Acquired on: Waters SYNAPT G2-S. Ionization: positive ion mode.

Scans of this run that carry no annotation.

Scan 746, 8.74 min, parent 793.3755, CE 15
Dominant, 40-100%:
791.3924	774.9641	772.8849	765.0842	760.3683	759.7782	744.1063	741.3909	735.3356	704.3509	677.5893	659.3472	486.2508	475.5677	195.1113	129.1021	101.0714
Intermediate, 10-40%:
780.6365	771.8269	693.6954	608.0979	578.7952

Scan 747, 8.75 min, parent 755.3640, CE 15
Dominant, 40-100%:
752.8513	751.9548	750.6625	746.9105	745.1215	741.6503	739.6655	718.9727	687.8860	383.2287	301.1523	284.1568	245.0769	244.1270	227.0646	195.1142	185.0938	169.0969	129.1020	120.0819	112.0403	110.0731

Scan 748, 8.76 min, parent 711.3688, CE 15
Dominant, 40-100%:
711.3656	709.8205	709.7988	694.5828	694.4899	693.8502	691.1128	664.6036	664.3629	659.6072	169.0977	129.1023
Intermediate, 10-40%:
707.3137	702.0903	696.0287	659.8530	611.9670	452.2159	427.2246	237.1341	185.0920	136.0758

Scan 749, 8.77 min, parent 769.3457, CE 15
Dominant, 40-100%:
769.3537	766.7147	766.3846	765.7712	764.9833	763.8376	760.3358	760.1392	756.8201	754.9811	745.7026	740.2758	728.3583	717.7919	711.8267	696.4533	680.0571	659.3190	567.9156	513.2710	238.1146	110.0709

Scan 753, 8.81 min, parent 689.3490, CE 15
Dominant, 40-100%:
685.3479	684.5985	617.8142	130.1071	129.1021
Intermediate, 10-40%:
689.3577	685.8371	685.1119	682.3326	659.0533	655.0447	615.7543	591.5470	258.1106	240.1389	240.0990	235.1213	200.1395	195.1121	141.0648	139.0492	110.0706

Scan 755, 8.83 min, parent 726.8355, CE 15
Dominant, 40-100%:
726.8442	715.3093	705.9688	703.8289	694.1387	673.6210	661.6722	604.9767	591.9987	452.1749	450.8943	226.1227	185.0878	155.0842	129.1003
Intermediate, 10-40%:
723.9943	674.0776	648.5353	576.3527	561.3231	337.1124	240.1397

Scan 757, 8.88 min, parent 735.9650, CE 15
Dominant, 40-100%:
716.0058	699.9918	187.1087	136.0772	129.1024
Intermediate, 10-40%:
726.6527	702.6232	674.4951	671.3993	666.3069	643.3123	635.2725	633.7537	629.6207	612.3511	566.8120	524.9050	453.2437	326.1983	240.1359	169.1301	110.0708

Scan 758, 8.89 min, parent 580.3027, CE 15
Dominant, 40-100%:
580.3068	576.2897	523.2838	513.2018	502.6859	499.5306	424.1764	418.7474	254.1615	253.1498	195.1121	181.1004	136.0753	129.1039	120.0793
Intermediate, 10-40%:
564.3188	555.9373	269.1418	238.0920	181.1082	175.1173	116.0685

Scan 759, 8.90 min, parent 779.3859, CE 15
Dominant, 40-100%:
779.3870
Intermediate, 10-40%:
762.3603	690.3762	619.3407
Minor, 0-10%:
776.8793	763.3642	722.6462	691.3735	667.3493	666.3513	665.3470	665.3342	647.3368	647.3215	620.3430	619.3524	536.2966	490.2999	423.2195	377.2073	321.1888	129.1015

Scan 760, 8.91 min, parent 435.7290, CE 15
Dominant, 40-100%:
395.6948	378.7652	340.1124	329.1436	296.7059	275.1320	224.1377	217.0854	205.8688	162.0919	156.0756	146.0600	140.0699	130.0675	121.0847	121.0759	120.0833	120.0777	119.0514	117.0702	110.0726	110.0224

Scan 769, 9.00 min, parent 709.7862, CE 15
Dominant, 40-100%:
656.1495	129.1033
Intermediate, 10-40%:
705.5994	694.6273	682.8035	679.9117	675.3450	675.0135	662.1380	661.5470	661.3337	658.1514	655.9446	655.5349	635.3252	571.9745	337.1513	240.1337	226.1185	213.0861	195.0787	185.0930

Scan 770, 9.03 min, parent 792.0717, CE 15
Dominant, 40-100%:
792.0789	792.0634	129.1023
Intermediate, 10-40%:
789.4070	788.9005	784.4005	779.5687	723.3634	226.1138
Minor, 0-10%:
789.0677	787.3980	785.8920	774.3873	774.1470	769.5880	764.9042	559.2744	240.1378	223.1091	213.0834	157.0984	101.0703

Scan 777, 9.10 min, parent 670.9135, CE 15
Dominant, 40-100%:
129.1025
Intermediate, 10-40%:
670.9098	664.3259	662.1329	661.7307	661.5419	659.3294	658.8385	658.1404	656.1403	655.5521	650.3293	649.8087	636.0081	631.1813	592.9409	585.2416	240.1351	226.1169	213.0818	136.0741	120.0801

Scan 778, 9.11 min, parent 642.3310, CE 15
Dominant, 40-100%:
638.6663	619.1188	615.7141	595.3237	464.2240	195.1105	183.1512	129.1021	110.0718
Intermediate, 10-40%:
637.3282	630.3360	629.7245	626.9335	602.5185	582.5784	557.1118	535.2905	381.1732	205.0989	155.0833	115.0862	101.0716

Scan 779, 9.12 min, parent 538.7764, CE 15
Dominant, 40-100%:
535.5697	521.2395	510.2803	507.7656	483.9118	464.2264	408.2211	399.2805	379.1777	345.6670	268.1677	261.1483	234.1437	169.0591	160.0959	139.0881	136.0734	130.0523	129.1014	110.0725
Intermediate, 10-40%:
441.6898	333.1361

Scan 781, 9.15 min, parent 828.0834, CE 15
Dominant, 40-100%:
828.0795
Intermediate, 10-40%:
826.4221	825.4107	821.2142	810.5688	774.1533	770.7211	762.9733	226.1207	129.1027
Minor, 0-10%:
816.6954	800.8909	796.4221	795.3912	789.5723	773.5096	769.3678	760.8381	760.5367	720.6909	715.3478	680.6219

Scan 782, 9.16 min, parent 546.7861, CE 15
Dominant, 40-100%:
525.6255	525.1407	522.2693	520.2473	499.2988	493.8910	487.2538	443.8939	401.2447	398.1944	373.2313	370.2193	352.7158	325.1475	288.0568	251.0847	197.0956	183.1107	163.0839	129.1054	120.0826	112.0427

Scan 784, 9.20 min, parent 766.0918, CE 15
Dominant, 40-100%:
766.0873	623.5100	129.1021
Intermediate, 10-40%:
761.8668	750.3380	737.3312	735.8169	733.9570	711.0485	705.9662	698.3651	695.0079	693.3658	681.1238	672.3370	658.3199	626.7393	581.0533	556.0283	496.7318	226.1178	120.0832

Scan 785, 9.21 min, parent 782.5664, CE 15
Dominant, 40-100%:
782.5701	779.8827	779.7242	155.0818	129.1018
Intermediate, 10-40%:
779.7512	777.8608	776.9951	772.1212	761.3582	757.5941	757.0054	748.8954	748.3688	747.3946	727.0150	720.1134	700.3765	667.5828	661.3236	598.6762	102.0537

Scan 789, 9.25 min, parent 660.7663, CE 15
Dominant, 40-100%:
129.1026
Intermediate, 10-40%:
658.8394	657.9409	655.9410	647.0950	640.3449	639.3172	638.5237	627.0951	594.9216	543.2606	501.2221	487.1142	372.1859	311.0915	259.1077	240.1320	226.1167	191.1185	153.1014	141.1003	136.0796

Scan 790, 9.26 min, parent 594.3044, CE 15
Dominant, 40-100%:
554.2497	129.1022
Intermediate, 10-40%:
575.3004	552.2751	548.2936	546.2856	540.1135	536.2343	499.2726	495.2463	486.2675	452.3156	240.1354	234.1213	228.1362	215.1390	213.0879	197.1320	167.0927	159.0934	139.0867	129.1055

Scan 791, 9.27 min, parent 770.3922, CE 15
Dominant, 40-100%:
770.3903	765.9418	763.5811	762.3737	761.5984	757.7120	753.4058	747.2514	742.9741	727.9257	725.8740	718.7886	712.8464	686.8455	675.9458	631.6595	584.5776	343.1636	251.1425	195.1097	129.1020	110.0710

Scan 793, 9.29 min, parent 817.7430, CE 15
Dominant, 40-100%:
756.7183
Intermediate, 10-40%:
814.1584	812.8993	812.7185	811.1522	809.5316	808.8284	798.1241	790.9241	782.3638	773.3687	768.8177	763.4191	760.3537	757.3773	757.0457	756.3870	711.3982	710.5467	251.1149	199.1075	129.1003

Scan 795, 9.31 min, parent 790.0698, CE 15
Dominant, 40-100%:
790.0721	786.4296	786.2458	781.5281	776.2580	771.7461	759.1667	746.5483	746.4081	742.6069	736.7933	722.8641	708.3601	708.3113	700.7369	688.4041	640.2261	615.5229	521.2281	167.0806	129.1022	120.0807

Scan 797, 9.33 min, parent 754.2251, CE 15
Dominant, 40-100%:
754.2204	748.3381	744.2642	729.4067	724.9935	723.4106	714.6740	710.1472	697.8186	696.5419	695.3650	129.1037
Intermediate, 10-40%:
749.2602	748.3571	738.3418	738.3179	723.5334	692.1283	617.6476	443.8959	329.1470	110.0743

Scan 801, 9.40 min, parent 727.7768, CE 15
Dominant, 40-100%:
692.6031	216.0964	129.1037	110.0714
Intermediate, 10-40%:
724.3714	723.4151	720.7548	713.0303	711.1741	703.6488	702.5962	661.3170	656.1901	620.2690	574.2755	570.7780	568.2916	564.2958	255.0652	170.1355	152.1084	141.1048

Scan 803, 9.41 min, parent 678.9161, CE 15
Dominant, 40-100%:
655.9420	129.1027
Intermediate, 10-40%:
664.4556	661.7516	661.0322	656.5518	656.1407	655.7532	655.5453	655.5345	653.3273	652.7432	647.3440	635.3256	586.2484	254.1253	240.1310	234.1266	226.1198	213.0865	136.0744	110.0723

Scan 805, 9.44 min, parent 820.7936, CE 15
Dominant, 40-100%:
185.0919
Intermediate, 10-40%:
818.9094	814.4502	811.8957	811.7899	809.8706	809.6909	808.7018	795.0460	794.8854	792.5439	792.3779	780.5767	747.3801	738.7740	734.3433	707.3595	703.6655	433.1748	327.1733	256.1270	208.1047

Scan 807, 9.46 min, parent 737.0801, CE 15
Dominant, 40-100%:
737.0844
Intermediate, 10-40%:
695.9092	695.4037	694.8978	596.3373	226.1192	129.1028	115.0860
Minor, 0-10%:
734.6685	732.3557	731.7326	731.3724	722.1049	709.7381	706.2573	695.3870	649.3817	597.3459	562.3240	266.1451	195.1110	110.0722

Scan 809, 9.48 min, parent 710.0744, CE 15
Dominant, 40-100%:
708.3984	708.2951	707.0497	702.0891	700.5542	678.2969	657.2695	656.3289	655.9525	647.5828	637.8273	627.1290	129.1031	129.0991	110.0714
Intermediate, 10-40%:
673.7393	638.6349	512.2664	407.1236	157.0655	136.0753	129.0632

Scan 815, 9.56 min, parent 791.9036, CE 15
Dominant, 40-100%:
791.9120	791.8987	790.3820	790.3547	789.8854	788.8891	784.1345	781.3512	780.4098	777.0161	775.8011	772.7181	761.6513	757.3997	757.1114	747.3652	720.2310	682.3387	155.0819	136.0772	129.1042	110.0727

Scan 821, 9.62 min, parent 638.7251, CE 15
Dominant, 40-100%:
624.1298	592.1179	574.6768	572.3135	571.9637	569.6927	540.5757	436.2233	361.1766	197.1301	183.1161	167.0811	136.0744	129.1032	120.0838	110.0720
Intermediate, 10-40%:
613.4761	596.6239	557.3344	555.2782	554.6657	129.0993

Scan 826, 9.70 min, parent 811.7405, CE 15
Dominant, 40-100%:
811.7464	810.1403	809.3613	807.4070	806.9033	804.3883	803.3508	799.0443	796.3954	795.4187	784.7129	757.4056	742.3915	657.6259	614.3834	199.1093	183.1496	136.0756	130.0508	129.1020	110.0720
Intermediate, 10-40%:
782.4017

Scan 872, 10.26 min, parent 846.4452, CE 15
Dominant, 40-100%:
840.4458	835.2083	833.5248	815.7600	792.4309	784.3924	769.7386	760.7584	759.5616	756.4060	753.0521	749.9180	715.1458	679.3015	672.3619	664.3283	640.3516	266.1434	136.0756	129.1034	120.0807	110.0698

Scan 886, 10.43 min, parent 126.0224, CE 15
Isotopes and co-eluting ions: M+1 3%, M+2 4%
Dominant, 40-100%:
115.0532	103.0507	102.0406

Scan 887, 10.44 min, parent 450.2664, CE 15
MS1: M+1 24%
Dominant, 40-100%:
450.2650	177.1275	161.1326	149.1333	147.1169	135.1176	133.1013	126.0220	119.0857	107.0861	105.0702
Intermediate, 10-40%:
325.2511	307.2409	208.0632	187.1478	175.1482	173.1319	162.1362	145.1021	131.0864	121.1016	117.0703

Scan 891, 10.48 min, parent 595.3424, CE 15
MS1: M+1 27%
Dominant, 40-100%:
595.3448	554.2424	552.3027	470.2614	345.1778	344.1693	185.0981
Intermediate, 10-40%:
555.2485	553.3110	552.3141	518.2262	471.2646	346.1803	343.1639	278.1849	212.1217	211.1136	210.1063	201.1005	198.1049	127.0343	126.0258

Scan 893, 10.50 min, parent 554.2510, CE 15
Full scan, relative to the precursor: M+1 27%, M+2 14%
Dominant, 40-100%:
554.2491	535.2302	518.2253	429.2599	411.2489	393.2369
Intermediate, 10-40%:
540.2286	538.2737	537.2355	536.2604	536.2382	536.2237	518.2484	500.2430	483.2372	482.2268	430.2581	412.2544	412.2435	375.2289	155.0102	148.0036

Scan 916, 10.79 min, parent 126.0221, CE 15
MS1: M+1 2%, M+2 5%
Dominant, 40-100%:
102.0462
Intermediate, 10-40%:
115.0557	101.0436	101.0377
Minor, 0-10%:
102.8669	100.0306

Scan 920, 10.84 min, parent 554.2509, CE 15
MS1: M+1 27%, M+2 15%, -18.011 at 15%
Dominant, 40-100%:
554.2459	536.2385	518.2280	500.2180	429.2379
Intermediate, 10-40%:
519.2363	501.2185	411.2270
Minor, 0-10%:
538.2336	537.2451	537.2271	520.2342	519.2205	502.2304	502.2170	446.1651	431.2475	430.2411	412.2342	412.2240	248.0234	163.9772

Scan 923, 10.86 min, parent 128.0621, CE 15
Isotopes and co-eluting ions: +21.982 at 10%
Dominant, 40-100%:
128.0629
Intermediate, 10-40%:
102.0468
Minor, 0-10%:
126.0478	126.0430	115.0565

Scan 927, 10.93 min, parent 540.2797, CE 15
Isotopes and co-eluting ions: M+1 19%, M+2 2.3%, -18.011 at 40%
Dominant, 40-100%:
504.2593	503.2625	486.2491	485.2504	414.2682	413.2648	396.2576	148.0043
Intermediate, 10-40%:
522.2665	521.2697	487.2457	423.6627	415.2736	397.2603	395.2572	395.2486	378.2469	360.2358	359.2337	150.0000	149.0062
Minor, 0-10%:
505.2575

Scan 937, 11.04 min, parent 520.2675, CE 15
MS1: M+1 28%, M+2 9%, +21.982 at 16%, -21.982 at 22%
Dominant, 40-100%:
520.2670	148.0042
Intermediate, 10-40%:
502.2574
Minor, 0-10%:
503.2587	484.2415	412.7908	395.2529	394.2710	377.2439	357.7608	319.1706	295.9099	282.2454	251.7573	240.0657	233.2023	228.2543	200.0295	190.8085	177.1924	166.8624	149.9997

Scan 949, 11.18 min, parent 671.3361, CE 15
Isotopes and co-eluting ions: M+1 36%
Dominant, 40-100%:
671.3372
Intermediate, 10-40%:
495.3066
Minor, 0-10%:
653.3274	591.3271	570.3906	505.7475	497.3214	496.3091	495.3421	366.9310	355.4289	264.0930	258.8355	253.2117	233.8163	226.0395	206.9068	171.8690	171.8261	165.9822	141.9774	138.0550

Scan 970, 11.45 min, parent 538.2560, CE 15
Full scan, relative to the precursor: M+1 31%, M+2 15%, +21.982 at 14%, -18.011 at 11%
Dominant, 40-100%:
538.2507	520.2408	502.2287
Intermediate, 10-40%:
503.2253	484.2460	413.2642	395.2540	148.0046	120.0819
Minor, 0-10%:
521.2519	521.2385	520.2275	504.2363	504.2229	503.2454	502.2608	485.2547	482.0948	480.1024	450.0836	420.0777	414.2678

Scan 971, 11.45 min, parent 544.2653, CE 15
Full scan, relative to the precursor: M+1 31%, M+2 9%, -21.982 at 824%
Dominant, 40-100%:
544.2657
Minor, 0-10%:
526.2561	503.2296	502.2275

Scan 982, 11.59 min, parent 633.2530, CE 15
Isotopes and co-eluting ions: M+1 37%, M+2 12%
Dominant, 40-100%:
457.2888
Intermediate, 10-40%:
458.3023	458.2925	447.2407	355.2645	341.1259	331.1375	329.1251
Minor, 0-10%:
509.2205	508.2125	460.3440	459.3396	459.2962	448.2441	429.2321	427.2751	411.2247	356.2651	343.1468	343.1368	299.1409	157.1033

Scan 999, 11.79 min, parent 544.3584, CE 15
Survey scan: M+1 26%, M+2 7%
Dominant, 40-100%:
544.3626	461.2636	184.0734	144.0112	116.0169
Intermediate, 10-40%:
512.2814	487.2727	471.2882	413.3385	413.3021	413.2595	395.3239	330.2075	297.2249	253.1967	197.1320	162.0211	159.1188	145.1029	143.0865	133.1000	119.0876

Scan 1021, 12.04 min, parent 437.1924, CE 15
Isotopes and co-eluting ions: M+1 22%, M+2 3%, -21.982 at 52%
Dominant, 40-100%:
437.1923
Minor, 0-10%:
303.1192

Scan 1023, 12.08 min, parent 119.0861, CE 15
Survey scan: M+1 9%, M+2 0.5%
Dominant, 40-100%:
105.0729

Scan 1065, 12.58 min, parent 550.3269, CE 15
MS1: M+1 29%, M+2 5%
Dominant, 40-100%:
550.3266
Intermediate, 10-40%:
184.0737	124.9997
Minor, 0-10%:
507.2418	497.1581	491.2751	491.2544	479.1839	443.1839	321.0031	319.1962	293.9763	290.9910	181.0269	166.0627	163.0153	162.9478	159.1154	148.9887	125.0041	112.9912	104.1080

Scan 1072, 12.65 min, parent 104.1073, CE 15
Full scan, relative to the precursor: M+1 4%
Dominant, 40-100%:
104.1081

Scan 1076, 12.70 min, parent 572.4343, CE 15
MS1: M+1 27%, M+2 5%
Dominant, 40-100%:
184.0733
Intermediate, 10-40%:
185.0769	125.0002	104.1076
Minor, 0-10%:
554.3468	553.3470	186.0776	166.0622	105.1109

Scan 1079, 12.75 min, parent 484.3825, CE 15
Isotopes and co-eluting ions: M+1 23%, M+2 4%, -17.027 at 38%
Dominant, 40-100%:
478.3351	478.0561	451.2433	426.3443	365.1192	360.6733	327.1936	325.2077	283.1675	267.2049	242.1515	230.1656	203.0849	190.0877	184.0764	176.9908	150.0956	144.0910	143.0872	135.1182	122.1065	107.0873

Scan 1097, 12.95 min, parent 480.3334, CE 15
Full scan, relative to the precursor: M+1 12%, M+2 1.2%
Dominant, 40-100%:
339.2882
Intermediate, 10-40%:
340.2922	308.2932
Minor, 0-10%:
341.2954	340.2831	309.2944	155.0105	126.0226	109.1018

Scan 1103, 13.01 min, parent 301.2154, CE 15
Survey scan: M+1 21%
Dominant, 40-100%:
228.1046	226.8948	224.1052	210.1153	184.0763	175.1088	174.0944	170.0719	163.9582	142.0766	137.9770	104.1100
Intermediate, 10-40%:
246.2177	205.1059	196.8685	177.1261	165.1342	156.0914	134.1039	121.0680

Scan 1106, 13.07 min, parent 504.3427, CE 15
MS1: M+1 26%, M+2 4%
Dominant, 40-100%:
504.3422	445.2676
Intermediate, 10-40%:
446.2707	163.0161	125.0001	104.1072
Minor, 0-10%:
184.0724	166.0637

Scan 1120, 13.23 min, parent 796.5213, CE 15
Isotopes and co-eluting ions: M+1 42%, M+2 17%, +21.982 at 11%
Dominant, 40-100%:
796.5201	737.4480	184.0733
Intermediate, 10-40%:
738.4526	613.4778
Minor, 0-10%:
739.4531	739.4350	614.4788	576.5023	575.5044	162.9561	124.9988

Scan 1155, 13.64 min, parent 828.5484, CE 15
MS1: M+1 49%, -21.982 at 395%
Dominant, 40-100%:
828.5482	769.4749	646.4858	645.4824
Intermediate, 10-40%:
770.4782	647.4896	184.0733
Minor, 0-10%:
771.4817	624.5023	623.5005	513.2347	146.9819

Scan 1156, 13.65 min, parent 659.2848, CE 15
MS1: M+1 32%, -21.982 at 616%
Dominant, 40-100%:
659.2860
Intermediate, 10-40%:
184.0753	184.0712
Minor, 0-10%:
631.1356	607.3869	601.3221	599.5059	551.3311	551.3217	520.3893	519.3904	495.2727	495.2591	477.3234	475.3387	475.3315	439.2000	383.1394	327.0724	163.1090	124.9999	104.1085

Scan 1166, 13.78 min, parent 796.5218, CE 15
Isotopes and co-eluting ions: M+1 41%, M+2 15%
Dominant, 40-100%:
796.5223	737.4485
Intermediate, 10-40%:
738.4521	184.0734
Minor, 0-10%:
739.4510	672.5002	671.4957	617.4536	613.4570	575.5010	162.9559

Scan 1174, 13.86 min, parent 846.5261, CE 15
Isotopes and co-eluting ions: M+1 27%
Dominant, 40-100%:
846.5269	787.4537	786.4525
Intermediate, 10-40%:
844.5230	789.4720	788.4560	785.4487	780.5438	663.4864
Minor, 0-10%:
781.5511	780.5604	721.4731	667.4680	664.4922	663.4510	662.4813	662.4589	661.4774	624.5040	597.4801	184.0735	162.9552

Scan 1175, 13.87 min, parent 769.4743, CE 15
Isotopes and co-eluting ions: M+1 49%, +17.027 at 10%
Dominant, 40-100%:
769.4741	646.4863	645.4825
Intermediate, 10-40%:
184.0734
Minor, 0-10%:
647.4996	647.4841	624.5035	623.4999	146.9817
